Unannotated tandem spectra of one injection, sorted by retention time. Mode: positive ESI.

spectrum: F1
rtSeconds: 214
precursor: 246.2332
m_z: [88.057,96.060,102.075,106.067,107.074,202.202,208.129,228.219,229.223,246.232]
I: [28,3,5,6,3,4,3,30,5,100]

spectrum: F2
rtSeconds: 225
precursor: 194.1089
m_z: [84.943,106.050,107.032,129.971,134.967,135.029,136.029,140.907,143.979,163.042]
I: [15,10,70,10,12,100,16,12,9,11]

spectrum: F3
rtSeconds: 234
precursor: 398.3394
m_z: [113.053,152.908,160.910,194.926,198.937,250.098,276.858,294.905,328.861,398.341]
I: [9,9,9,13,8,9,10,11,9,100]

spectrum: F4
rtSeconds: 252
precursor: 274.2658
m_z: [85.081,88.057,102.073,106.069,107.069,212.228,230.235,256.255,257.257,274.266]
I: [1,17,7,15,1,1,3,18,2,100]

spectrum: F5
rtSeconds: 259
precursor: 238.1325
m_z: [107.068,119.069,120.068,150.108,154.890,157.155,173.034,178.114,179.114,201.929]
I: [10,14,12,9,10,10,9,100,25,10]

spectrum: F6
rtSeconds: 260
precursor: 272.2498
m_z: [88.057,100.059,106.069,134.910,160.025,221.872,230.234,254.239,255.241,256.256]
I: [41,28,36,10,10,10,16,100,32,41]

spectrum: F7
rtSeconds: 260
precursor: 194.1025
m_z: [80.998,84.942,94.047,105.024,105.053,107.031,108.033,124.964,135.031,190.947]
I: [7,23,13,8,9,52,7,7,100,8]

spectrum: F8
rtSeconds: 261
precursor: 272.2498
m_z: [85.081,86.040,88.057,100.058,102.074,103.082,106.068,254.239,256.252,272.247]
I: [10,8,9,27,12,7,10,100,42,26]

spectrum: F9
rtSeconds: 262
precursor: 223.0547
m_z: [98.958,135.031,137.952,182.950,186.961,190.988,197.998,207.019,208.020,209.000]
I: [37,35,39,46,43,76,39,57,58,100]

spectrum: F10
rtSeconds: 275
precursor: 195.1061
m_z: [84.941,91.036,107.032,109.088,120.068,135.030,136.031,148.098,153.052,156.985]
I: [15,7,30,11,9,100,23,12,7,8]

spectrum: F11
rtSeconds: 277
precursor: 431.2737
m_z: [84.060,164.902,166.929,168.927,169.086,224.923,252.850,355.254,429.254,431.271]
I: [14,10,10,17,12,11,12,12,12,100]

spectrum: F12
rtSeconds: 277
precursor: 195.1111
m_z: [77.020,91.034,104.985,107.031,121.011,121.056,135.030,150.995,165.059,174.962]
I: [15,10,12,100,9,9,92,10,11,9]

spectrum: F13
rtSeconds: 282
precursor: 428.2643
m_z: [145.086,147.103,213.153,245.145,337.248,355.257,356.261,357.264,373.267,411.219]
I: [3,3,3,3,4,100,24,3,6,4]

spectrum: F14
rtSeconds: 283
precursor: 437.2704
m_z: [227.169,229.160,245.154,289.151,355.260,356.260,409.176,410.192,427.188,434.282]
I: [15,14,12,12,100,44,34,19,44,31]

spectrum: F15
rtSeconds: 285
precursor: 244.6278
m_z: [81.050,105.053,107.068,170.065,196.081,197.096,206.103,215.111,224.115,233.120]
I: [15,20,30,20,12,19,34,37,100,43]

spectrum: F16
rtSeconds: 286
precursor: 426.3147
m_z: [159.103,199.136,213.153,227.169,245.144,355.257,356.258,357.265,393.206,411.217]
I: [5,5,6,7,5,100,26,5,7,16]

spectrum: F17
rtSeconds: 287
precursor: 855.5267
m_z: [355.256,431.273,447.242,448.243,453.255,454.266,465.252,466.256,651.884,855.531]
I: [16,16,32,8,23,8,85,14,8,100]

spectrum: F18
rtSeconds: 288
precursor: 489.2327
m_z: [228.170,429.230,430.229,431.275,433.242,447.238,453.261,465.248,466.252,483.261]
I: [14,15,19,100,29,54,18,57,13,25]

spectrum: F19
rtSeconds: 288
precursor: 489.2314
m_z: [80.929,82.926,411.218,429.221,431.267,433.236,447.238,453.257,465.252,483.258]
I: [26,19,35,39,59,65,81,49,100,23]

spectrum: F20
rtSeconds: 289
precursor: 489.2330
m_z: [80.927,393.209,412.220,429.231,431.273,433.234,447.237,453.259,454.260,465.250]
I: [36,17,15,27,51,30,70,34,15,100]

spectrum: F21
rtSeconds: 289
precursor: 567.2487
m_z: [171.105,338.251,355.261,429.216,453.256,454.253,456.248,457.241,466.260,521.237]
I: [11,14,21,12,100,40,26,12,15,26]

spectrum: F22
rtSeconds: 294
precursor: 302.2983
m_z: [85.083,88.057,102.074,106.066,196.020,256.898,261.092,284.289,285.299,302.299]
I: [6,9,5,10,7,5,6,11,10,100]

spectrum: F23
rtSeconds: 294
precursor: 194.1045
m_z: [84.920,84.939,85.926,107.033,124.097,135.030,136.033,138.053,149.028,154.059]
I: [5,7,5,38,11,100,15,7,5,9]

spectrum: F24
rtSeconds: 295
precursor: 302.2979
m_z: [88.058,91.034,102.073,106.071,196.868,204.874,232.982,284.286,285.294,302.299]
I: [24,6,12,7,4,4,4,14,10,100]

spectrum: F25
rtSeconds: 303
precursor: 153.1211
m_z: [82.047,96.062,105.027,110.042,111.076,114.027,150.965]
I: [91,95,80,100,77,75,48]

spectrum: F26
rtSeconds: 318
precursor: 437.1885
m_z: [128.936,164.906,214.898,232.918,238.166,297.875,300.831,303.113,368.852,437.190]
I: [9,10,10,11,10,9,12,12,9,100]

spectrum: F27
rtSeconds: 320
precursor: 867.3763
m_z: [158.948,200.938,408.856,453.162,454.169,455.165,538.850,574.941,661.034,838.743]
I: [7,8,12,100,43,20,6,6,7,6]

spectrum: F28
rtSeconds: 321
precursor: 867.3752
m_z: [86.082,90.957,158.948,202.947,204.096,218.955,288.908,453.165,454.161,455.159]
I: [3,9,5,3,3,4,3,100,17,10]

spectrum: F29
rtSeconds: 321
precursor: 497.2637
m_z: [90.960,226.938,227.047,256.898,273.968,295.077,315.087,437.193,443.953,454.166]
I: [9,13,9,15,11,11,10,100,10,9]

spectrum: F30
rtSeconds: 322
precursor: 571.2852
m_z: [200.941,232.899,233.865,272.884,283.113,340.917,365.873,370.857,437.192,438.177]
I: [9,9,9,10,9,10,9,11,100,16]

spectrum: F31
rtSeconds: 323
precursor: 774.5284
m_z: [90.960,226.940,275.935,346.825,364.857,376.842,437.190,437.337,438.191,439.199]
I: [7,8,8,8,7,7,100,8,33,10]

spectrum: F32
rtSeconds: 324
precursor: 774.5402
m_z: [110.055,128.935,206.089,226.938,378.877,422.829,437.186,484.253,514.307,691.926]
I: [8,9,9,26,11,10,100,10,11,10]

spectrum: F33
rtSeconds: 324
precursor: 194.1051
m_z: [77.018,100.061,102.931,107.032,135.029,136.030,148.100,170.949,181.088,194.105]
I: [5,6,7,100,71,20,10,6,6,16]

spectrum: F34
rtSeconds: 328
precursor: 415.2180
m_z: [107.067,119.070,135.066,160.966,173.079,190.905,196.889,198.930,269.907,413.269]
I: [12,100,18,8,7,7,7,6,7,14]

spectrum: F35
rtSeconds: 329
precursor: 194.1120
m_z: [107.031,108.035,111.947,121.013,135.005,135.027,141.934,145.047,150.073,154.000]
I: [45,5,6,7,5,100,7,7,7,6]

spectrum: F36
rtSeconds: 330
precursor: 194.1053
m_z: [77.019,107.031,115.988,121.048,135.029,136.038,136.910]
I: [11,65,11,9,100,9,13]

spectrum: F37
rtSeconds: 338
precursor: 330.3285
m_z: [80.926,102.073,155.072,176.104,195.949,247.050,276.884,305.119,312.320,330.333]
I: [9,6,14,13,15,8,13,8,12,100]

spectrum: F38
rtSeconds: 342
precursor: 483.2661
m_z: [162.903,210.907,291.110,308.796,397.192,430.939,437.025,437.259,438.257,438.291]
I: [10,12,8,10,10,10,13,100,22,12]

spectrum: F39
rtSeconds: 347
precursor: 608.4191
m_z: [135.105,221.143,339.262,357.272,358.276,394.255,431.243,449.254,450.256,467.266]
I: [6,6,8,100,29,8,19,27,9,14]

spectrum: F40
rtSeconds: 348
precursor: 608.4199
m_z: [339.263,357.272,358.277,403.263,412.266,431.246,449.253,450.254,467.264,608.419]
I: [10,100,26,4,6,21,24,10,14,5]

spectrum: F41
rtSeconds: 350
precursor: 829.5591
m_z: [415.276,416.286,433.274,437.189,437.259,438.199,438.262,439.263,758.514,829.562]
I: [9,4,3,27,100,7,23,4,4,5]

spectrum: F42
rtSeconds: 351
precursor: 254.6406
m_z: [81.051,95.069,144.049,149.115,170.066,175.077,177.073,184.082,225.122,234.129]
I: [22,41,20,29,49,21,33,23,100,40]

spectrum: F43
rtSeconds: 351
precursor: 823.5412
m_z: [415.278,416.287,431.253,437.193,437.259,449.258,467.263,627.393,628.396,823.543]
I: [14,7,34,19,37,13,7,11,9,100]

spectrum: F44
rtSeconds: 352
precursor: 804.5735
m_z: [357.272,415.277,416.281,417.284,433.289,434.292,608.419,608.920,609.420]
I: [3,100,18,1,16,3,3,2,1]

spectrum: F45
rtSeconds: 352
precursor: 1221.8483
m_z: [437.259,438.263,823.542,824.540,825.551,826.553,827.541,829.558,830.563,831.560]
I: [66,17,5,11,13,3,4,100,50,11]

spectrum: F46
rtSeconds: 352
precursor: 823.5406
m_z: [415.274,431.251,432.273,437.184,437.257,449.252,467.258,627.395,627.890,823.541]
I: [9,27,9,7,20,9,8,20,7,100]

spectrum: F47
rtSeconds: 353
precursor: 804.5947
m_z: [357.274,415.277,416.281,417.282,433.289,434.291,608.418,608.921,609.423]
I: [3,100,19,2,16,3,3,2,1]

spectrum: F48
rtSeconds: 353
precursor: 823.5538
m_z: [415.277,431.247,437.261,450.256,467.266,618.421,618.892,627.409,627.902,823.544]
I: [8,11,20,5,4,5,4,10,9,100]

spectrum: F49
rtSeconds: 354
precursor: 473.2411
m_z: [80.928,147.110,395.222,413.230,415.279,416.284,431.240,433.287,437.256,449.249]
I: [28,11,17,29,100,22,60,15,41,20]

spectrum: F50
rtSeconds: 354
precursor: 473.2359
m_z: [80.928,395.227,413.233,415.279,431.239,437.256,438.260,449.256,467.279,469.265]
I: [27,12,29,100,36,16,10,46,16,12]

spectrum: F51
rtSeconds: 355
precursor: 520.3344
m_z: [184.061,395.220,413.233,414.236,431.248,437.263,449.254,450.255,467.268,477.255]
I: [69,32,40,21,69,28,100,45,39,22]

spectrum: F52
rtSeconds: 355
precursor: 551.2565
m_z: [140.054,162.983,226.945,415.277,433.278,437.259,438.266,455.270,506.264,507.253]
I: [9,4,4,17,4,100,30,10,4,4]

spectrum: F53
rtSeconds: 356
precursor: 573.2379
m_z: [79.037,213.143,227.979,415.282,437.198,437.257,438.266,449.258,461.253,472.157]
I: [9,9,10,9,13,100,16,11,8,8]

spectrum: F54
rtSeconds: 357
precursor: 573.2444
m_z: [180.996,183.065,242.976,298.971,437.257,438.265,456.289,461.241,505.254,511.191]
I: [10,9,12,10,100,43,10,10,16,10]

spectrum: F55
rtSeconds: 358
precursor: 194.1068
m_z: [77.018,83.028,94.035,105.054,107.032,108.037,133.928,135.028,188.907,194.108]
I: [15,7,7,19,100,9,8,100,7,11]

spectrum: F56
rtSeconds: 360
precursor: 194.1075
m_z: [79.035,107.033,109.041,134.994,135.028,136.021]
I: [7,80,8,12,100,5]

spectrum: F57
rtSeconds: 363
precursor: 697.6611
m_z: [128.938,158.949,259.164,264.927,284.861,319.090,360.316,361.319,437.194,614.010]
I: [17,12,11,13,10,10,100,16,10,10]

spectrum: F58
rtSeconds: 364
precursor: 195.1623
m_z: [91.037,95.068,107.031,124.073,125.088,135.027,136.031,136.075,139.099,140.100]
I: [8,9,100,10,9,57,15,14,9,9]

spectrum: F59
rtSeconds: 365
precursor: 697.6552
m_z: [158.951,226.936,236.909,355.127,360.318,361.317,437.180,477.769,479.807,520.871]
I: [11,18,11,12,100,14,10,10,10,13]

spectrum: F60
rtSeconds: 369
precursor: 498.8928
m_z: [86.071,90.956,104.091,128.935,156.931,158.948,166.120,184.062,216.093,360.321]
I: [11,25,39,18,13,10,11,100,10,36]

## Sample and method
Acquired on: maXis
Preparation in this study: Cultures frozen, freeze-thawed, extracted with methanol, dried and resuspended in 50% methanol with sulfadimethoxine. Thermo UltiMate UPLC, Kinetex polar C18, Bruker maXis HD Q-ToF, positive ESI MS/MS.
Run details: run type: medium control; strain: Lactobacillus gasseri EX336960VC07; time: 72 h anaerobic incubation; extract: methanol; method: polar C18 reverse phase, positive ESI, maXis Q-ToF; medium: reinforced clostridial medium with bile salts
Study: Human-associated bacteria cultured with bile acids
